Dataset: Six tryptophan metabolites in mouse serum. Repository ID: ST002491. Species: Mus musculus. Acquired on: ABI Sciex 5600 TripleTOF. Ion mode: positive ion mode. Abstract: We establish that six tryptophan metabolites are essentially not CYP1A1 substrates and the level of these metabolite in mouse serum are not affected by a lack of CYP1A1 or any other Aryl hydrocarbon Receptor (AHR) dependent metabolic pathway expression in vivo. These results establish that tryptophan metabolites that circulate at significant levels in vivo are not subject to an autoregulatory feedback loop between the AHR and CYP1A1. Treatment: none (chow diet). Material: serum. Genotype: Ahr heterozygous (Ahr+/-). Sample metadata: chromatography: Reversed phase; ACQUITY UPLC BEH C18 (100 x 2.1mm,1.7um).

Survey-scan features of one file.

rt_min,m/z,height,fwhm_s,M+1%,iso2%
3.67,194.0814,1.2e3,10,-,-
3.67,165.0550,1.1e3,10,-,-
3.67,129.0532,3.9e2,18,-,-
3.67,199.0590,3.8e2,13,-,-
3.67,390.1357,3.3e2,13,-,-
3.67,173.0810,2.8e2,31,-,-
3.67,332.0962,2.5e2,41,-,-
3.67,257.0982,1.8e2,18,-,-
3.71,113.9630,4.2e2,47,-,-
3.71,321.1433,3.2e2,16,-,-
3.76,373.1175,1.7e3,13,-,-
3.76,171.0632,1.7e2,16,-,-
3.76,664.1771,1.6e2,21,-,-
3.80,164.0706,8.7e2,8,-,-
3.80,229.1549,5.6e2,13,-,-
3.80,136.0755,4.7e2,31,-,-
3.80,169.0972,3.4e2,16,-,-
3.80,652.1693,2.5e2,26,-,-
3.80,255.0576,1.7e2,8,-,-
3.80,613.1597,1.6e2,13,-,-
3.80,313.0825,1.3e2,28,-,-
3.84,165.0541,7.5e2,10,-,-
3.84,206.0463,5.7e2,10,-,-
3.84,137.0588,3.7e2,10,-,-
3.84,122.9632,3.3e2,65,-,-
3.84,130.0488,3.0e2,18,-,-
3.84,310.1127,2.9e2,23,-,-
3.84,119.0493,1.8e2,16,-,-
3.84,115.0752,1.5e2,10,-,-
3.84,134.0827,9.5e1,13,-,-
3.89,203.1023,1.8e2,13,-,-
3.89,358.2018,1.2e2,26,-,-
3.89,249.1858,1.1e2,52,-,-
3.93,209.0805,1.1e2,13,-,-
3.97,145.0491,8.6e1,16,-,-
3.97,193.9222,7.7e1,16,-,-
3.97,234.0066,7.3e1,13,-,-
3.97,128.9502,6.5e1,13,-,-
3.97,151.0753,5.6e1,10,-,-
3.97,182.9622,4.1e1,10,-,-
4.02,304.1498,7.7e2,16,-,-
4.02,166.0863,2.4e2,10,-,-
4.02,204.0558,9.2e1,16,-,-
4.02,127.0386,8.2e1,13,-,-
4.06,224.0915,8.1e2,16,-,-
4.06,182.0813,3.7e2,13,-,-
4.06,195.1021,2.1e2,10,-,-
4.06,275.1613,6.1e1,16,-,-
4.06,333.0872,5.6e1,10,-,-
4.06,60.0441,4.8e1,16,-,-
4.10,177.0901,2.4e2,13,-,-
4.10,390.1387,1.4e2,28,-,-
4.10,125.0587,4.3e1,18,-,-
4.15,207.0627,2.0e3,13,10,-
4.15,199.0958,1.4e3,10,-,-
4.15,229.1545,8.6e2,10,-,-
4.15,230.1394,7.2e2,10,-,-
4.15,197.1282,6.3e2,8,-,-
4.15,185.0809,5.6e2,10,-,-
4.15,167.0698,1.4e2,21,-,-
4.19,239.1474,4.5e2,16,-,-
4.19,163.0760,4.4e2,13,-,-
4.19,326.2072,3.3e2,13,-,-
4.19,113.1068,1.6e2,88,-,-
4.19,307.5835,1.5e2,41,-,-
4.19,194.1172,1.5e2,52,-,-
4.19,195.9116,1.2e2,41,-,-
4.19,392.2906,9.5e1,28,-,-
4.23,157.0831,1.4e3,10,-,-
4.23,532.2067,1.9e2,21,-,-
4.23,820.8734,1.6e2,21,-,-
4.23,197.0789,1.5e2,36,-,-
4.23,131.9298,1.1e2,101,-,-
4.23,185.1154,8.6e1,13,-,-
4.28,225.0731,6.4e2,13,-,-
4.28,335.1253,3.1e2,67,-,-
4.28,332.0972,1.9e2,18,-,-
4.28,190.9332,1.2e2,47,-,-
4.28,233.9825,1.2e2,47,-,-
4.28,236.9404,1.1e2,60,-,-
4.32,190.0498,1.4e3,10,-,-
4.32,144.0659,4.1e2,13,-,-
4.32,413.2651,2.2e2,36,-,-
4.32,139.0741,1.8e2,10,-,-
4.32,452.2048,1.5e2,8,-,-
4.36,245.1000,1.2e3,8,-,-
4.36,141.0905,8.6e2,10,-,-
4.36,249.0716,8.3e2,8,-,-
4.36,124.0834,4.8e2,8,-,-
4.36,140.0678,4.5e2,44,-,-
4.36,265.1102,1.7e2,18,-,-
4.36,359.1291,1.6e2,10,-,-
4.40,114.0912,5.6e2,13,-,-
4.40,313.1432,2.9e2,34,-,-
4.40,341.0850,2.3e2,10,-,-
4.40,55.0113,1.9e2,18,-,-
4.45,137.0593,1.5e3,8,-,-
4.45,155.0703,1.1e3,13,-,-
4.45,423.0876,2.3e2,18,-,-
4.45,208.0608,1.7e2,10,-,-
